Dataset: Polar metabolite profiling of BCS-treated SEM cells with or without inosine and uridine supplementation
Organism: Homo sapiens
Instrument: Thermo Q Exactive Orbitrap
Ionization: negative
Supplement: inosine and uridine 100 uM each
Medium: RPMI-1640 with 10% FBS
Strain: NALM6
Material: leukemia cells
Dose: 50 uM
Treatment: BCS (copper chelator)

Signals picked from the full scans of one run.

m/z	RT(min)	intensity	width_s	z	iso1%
323.062	6.51	4.7e6	28	1	15
409.043	6.60	2.5e6	35	1	16
130.016	6.62	6.0e6	28	-	-
89.024	6.66	4.7e6	6	-	-
395.063	6.76	2.0e6	9	1	14
89.024	6.78	5.1e6	10	-	-
195.052	6.80	1.0e7	18	-	-
103.004	6.82	1.2e7	5	-	-
339.074	6.82	5.1e6	9	1	13
367.069	6.82	5.0e6	9	1	11
245.043	6.84	6.1e6	14	1	7
337.058	6.87	9.0e6	21	1	11
309.063	6.87	8.5e6	17	1	9
75.009	6.87	2.3e6	8	-	-
103.004	6.89	5.1e7	6	-	-
316.991	6.89	4.2e6	17	1	12
336.061	6.89	2.1e6	21	-	-
279.053	6.91	5.6e7	21	1	9
278.056	6.91	1.4e7	21	-	-
165.041	6.93	3.0e7	16	1	5
136.034	6.93	1.1e7	8	1	2
211.002	6.93	2.2e6	15	1	8
320.998	6.95	4.3e6	15	1	11
341.018	6.95	2.4e6	17	1	14
135.031	6.97	2.4e8	17	1	5
306.052	6.97	2.2e7	25	-	-
307.048	6.99	8.9e7	25	1	10
103.004	6.99	6.9e7	6	1	3
75.009	6.99	2.8e6	8	-	-
163.026	7.01	2.6e8	18	1	6
173.010	7.01	1.4e7	25	1	6
327.057	7.01	7.6e6	16	1	11
369.013	7.01	2.3e6	21	1	12
355.052	7.03	3.3e6	27	-	-
335.043	7.07	7.8e7	27	1	11
334.047	7.07	1.8e7	28	-	-
181.073	7.14	8.5e6	20	1	6
138.987	7.14	3.2e6	5	-	-
190.037	7.16	7.3e6	61	1	7
174.042	7.16	3.6e6	30	-	-
87.009	7.16	2.2e6	13	-	-
94.981	7.20	3.1e6	53	-	-
365.993	7.24	9.2e6	21	1	18
309.046	7.28	8.6e6	30	1	11
144.008	7.30	2.5e6	22	-	-
115.005	7.34	7.3e6	5	-	-
351.038	7.34	4.2e6	15	1	15
381.048	7.34	3.2e6	24	1	14
363.038	7.35	8.0e6	36	-	-
87.009	7.35	4.7e6	9	-	-
99.009	7.35	2.3e6	7	-	-
317.032	7.35	2.2e6	21	1	15
362.041	7.41	2.1e6	36	-	-
71.014	7.43	2.2e6	7	-	-
143.000	7.45	3.3e6	9	-	-
171.008	7.45	2.6e6	16	-	-
130.052	7.47	2.4e6	10	-	-
345.027	7.49	2.2e6	22	-	-
87.009	7.55	7.3e6	5	-	-
145.009	7.55	4.8e6	14	-	-
71.014	7.55	3.5e6	7	-	-
664.119	7.55	3.3e6	13	1	26
99.009	7.57	3.3e6	10	-	-
144.969	7.57	2.1e6	13	-	-
291.036	7.58	1.5e7	13	1	12
145.015	7.60	7.8e8	21	1	6
292.072	7.60	5.6e6	18	1	9
242.080	7.60	5.5e6	17	1	7
337.041	7.60	5.4e6	18	1	11
87.009	7.62	8.2e6	5	-	-
180.992	7.62	8.1e6	17	1	6
99.009	7.64	5.3e6	5	-	-
118.052	7.64	2.4e6	17	-	-
115.005	7.66	2.7e7	21	1	5
145.020	7.66	5.3e6	17	-	-
231.051	7.66	4.3e6	11	1	10
214.997	7.66	3.1e6	18	1	9
321.046	7.66	2.2e6	17	-	-
336.062	7.66	2.1e6	17	-	-
391.032	7.68	3.8e6	29	1	16
323.062	7.68	3.3e6	29	-	-
165.041	7.70	2.0e8	10	1	6
129.021	7.70	2.6e7	15	1	6
365.053	7.70	1.2e7	14	1	16
337.058	7.70	8.3e6	18	-	-
195.052	7.70	6.7e6	10	1	7
99.009	7.70	6.1e6	5	1	4
364.057	7.70	2.9e6	13	-	-
175.019	7.70	2.7e6	13	-	-
161.010	7.70	2.5e6	34	-	-
160.993	7.70	2.1e6	11	-	-
383.047	7.70	2.1e6	14	1	19
226.013	7.70	2.0e6	23	-	-
226.997	7.72	4.8e7	14	1	6
339.074	7.72	2.5e7	10	1	10
143.000	7.72	1.5e7	13	1	6
309.063	7.72	7.4e6	13	1	9
208.986	7.72	6.4e6	14	1	8
338.078	7.72	6.3e6	10	-	-
175.034	7.72	4.4e6	11	-	-
175.018	7.72	4.3e6	13	-	-
175.032	7.72	3.7e6	10	-	-
215.033	7.72	3.5e6	23	1	6
111.010	7.72	2.9e6	22	1	7
192.024	7.72	2.7e6	49	1	23
175.036	7.72	2.1e6	9	-	-
112.989	7.72	2.0e6	15	-	-
96.970	7.74	5.5e6	21	-	-
98.967	7.76	2.1e6	31	-	-
349.058	7.78	5.5e6	23	-	-
339.057	7.78	4.6e6	29	-	-
331.072	7.83	5.3e6	54	-	-
265.056	7.83	4.8e6	16	1	9
139.986	7.85	3.8e6	18	-	-
168.014	7.87	2.7e6	11	-	-
435.078	7.93	3.4e6	15	1	21
662.103	7.95	3.1e6	12	1	22
249.025	7.95	2.8e6	47	-	-
319.048	7.95	2.4e6	42	1	11
540.053	7.97	2.0e6	13	1	17
169.015	7.99	3.8e6	11	1	7
94.981	7.99	2.5e6	23	-	-
145.063	8.01	3.5e7	10	1	6
347.043	8.01	3.0e6	13	1	12
127.053	8.01	2.5e6	13	-	-
245.030	8.02	5.7e6	16	1	14
101.025	8.02	3.8e6	8	-	-
375.038	8.04	1.2e7	9	1	14
838.139	8.04	2.0e6	11	1	28
174.962	8.08	7.3e6	7	-	-
322.021	8.08	3.0e6	25	-	-
175.087	8.10	1.2e7	13	-	-
175.015	8.10	9.7e6	6	-	-
71.014	8.10	3.4e6	7	-	-
124.009	8.12	1.3e8	15	1	2
300.039	8.12	5.1e7	16	1	10
175.017	8.12	2.9e7	13	1	10
249.022	8.12	6.5e6	11	-	-
175.007	8.12	5.0e6	8	-	-
119.036	8.12	4.1e6	16	-	-
359.043	8.14	4.6e7	39	-	-
143.000	8.14	4.9e6	25	-	-
499.051	8.14	2.9e6	10	-	-
175.018	8.16	3.9e7	10	1	7
175.009	8.16	6.4e6	8	-	-
271.004	8.16	2.0e6	16	-	-
175.040	8.18	9.6e6	9	-	-
175.012	8.18	8.6e6	10	-	-
71.014	8.18	5.3e6	6	-	-
86.001	8.18	3.4e6	9	-	-
113.026	8.20	8.1e6	32	-	-
112.989	8.22	3.7e6	48	-	-
211.002	8.22	3.2e6	32	-	-
375.003	8.22	2.3e6	27	-	-
174.993	8.22	2.3e6	25	-	-
175.061	8.22	2.0e6	21	-	-
176.029	8.23	3.7e8	22	1	17
174.018	8.23	1.2e7	34	-	-
86.001	8.23	3.5e6	7	-	-
131.036	8.23	2.1e6	32	-	-
175.018	8.25	3.7e7	18	-	-
353.061	8.27	5.2e6	30	-	-
175.026	8.29	5.2e9	32	-	-
115.005	8.29	1.3e8	32	1	5
213.982	8.29	8.3e6	54	-	-
360.046	8.29	7.4e6	38	-	-
253.002	8.29	2.8e6	23	-	-
169.993	8.29	2.4e6	73	-	-
87.009	8.31	3.3e7	22	-	-
373.039	8.31	9.7e6	34	-	-
175.032	8.33	2.7e7	32	1	8
175.036	8.33	1.5e7	31	1	15
71.014	8.35	5.3e6	11	-	-
351.057	8.37	1.5e8	30	1	14
174.960	8.37	3.6e6	11	-	-
358.046	8.39	1.4e7	36	-	-
157.015	8.39	2.0e6	32	-	-
127.005	8.41	1.4e7	19	-	-
175.018	8.43	3.7e7	23	1	8
175.086	8.43	1.1e7	19	-	-
86.001	8.43	4.2e6	15	-	-
175.043	8.44	5.8e6	19	-	-
257.981	8.44	4.1e6	5	-	-
174.967	8.46	5.6e6	10	-	-
534.122	8.48	8.6e6	11	1	21
71.014	8.48	5.2e6	13	-	-
174.960	8.50	2.7e6	6	-	-
87.009	8.52	2.4e7	10	-	-
257.981	8.52	6.8e6	5	-	-
396.960	8.52	5.8e6	5	-	-
570.998	8.52	3.4e6	11	-	-
146.047	8.54	6.8e7	7	1	6
175.040	8.54	5.4e6	5	-	-
128.037	8.56	1.3e7	9	-	-
182.010	8.56	3.3e6	19	-	-
155.000	8.56	3.3e6	55	-	-
321.046	8.56	2.3e6	23	-	-
175.019	8.58	6.1e7	15	1	7
129.021	8.58	1.6e7	44	-	-
277.056	8.58	7.1e6	37	-	-
